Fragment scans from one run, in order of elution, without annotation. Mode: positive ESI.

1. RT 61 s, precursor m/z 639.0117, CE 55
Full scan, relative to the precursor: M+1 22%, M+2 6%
159.998 100
161.002 4

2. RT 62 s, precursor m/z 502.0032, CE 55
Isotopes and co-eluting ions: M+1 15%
159.998 100
161.002 3

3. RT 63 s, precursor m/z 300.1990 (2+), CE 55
102.092 100
202.107 84
81.071 80
145.050 75
123.117 67
84.081 66
99.045 50
159.065 43
143.094 37
216.123 34
86.097 32
114.566 27
58.066 26
110.072 26
115.039 23
85.065 20
159.998 18
70.066 18

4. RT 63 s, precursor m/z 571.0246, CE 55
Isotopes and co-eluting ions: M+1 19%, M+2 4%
159.998 100

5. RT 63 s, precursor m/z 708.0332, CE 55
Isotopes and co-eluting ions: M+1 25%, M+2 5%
159.998 100

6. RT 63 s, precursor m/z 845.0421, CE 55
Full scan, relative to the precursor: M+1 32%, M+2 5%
159.998 100

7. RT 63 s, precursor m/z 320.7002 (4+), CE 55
202.107 100
145.050 87
123.117 71
216.123 59
261.123 51
99.045 49
159.065 41
143.094 38
102.092 31
120.058 28
233.128 27
114.565 23
174.039 21
212.017 19
179.086 19
202.274 18
159.998 13
303.141 13

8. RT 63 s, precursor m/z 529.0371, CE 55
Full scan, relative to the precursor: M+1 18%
159.998 100
70.066 11
392.028 8
295.012 5
273.030 3

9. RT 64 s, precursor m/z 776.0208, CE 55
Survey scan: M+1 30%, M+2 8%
159.998 100

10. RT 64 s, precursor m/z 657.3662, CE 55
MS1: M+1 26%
159.998 100
657.366 54
70.066 8
160.035 7
161.002 6
304.877 3

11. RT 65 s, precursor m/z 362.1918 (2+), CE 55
70.066 100
120.081 62
159.998 46
72.081 45
202.107 32
145.050 29
116.071 26
84.081 26
123.117 24
71.069 23
81.071 23
102.092 17
136.076 16
202.582 16
701.393 15
121.084 13
99.045 10
702.399 10

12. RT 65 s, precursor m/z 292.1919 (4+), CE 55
202.107 100
145.050 72
123.117 67
102.092 52
81.071 51
84.081 46
143.094 34
99.045 28
114.566 25
216.123 24
159.065 23
115.039 10
85.065 9
227.139 9
95.086 8
203.111 8
101.024 8
126.055 7

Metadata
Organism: Bacteroides thetaiotaomicron
MS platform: Thermo Q-Exactive HF
Run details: treatment: 13C-labelled inulin tracer; method: Fmoc-derivatization-LC-HRMS; strain: ATCC 29148; time: 24 h; material: microbial cells
Project: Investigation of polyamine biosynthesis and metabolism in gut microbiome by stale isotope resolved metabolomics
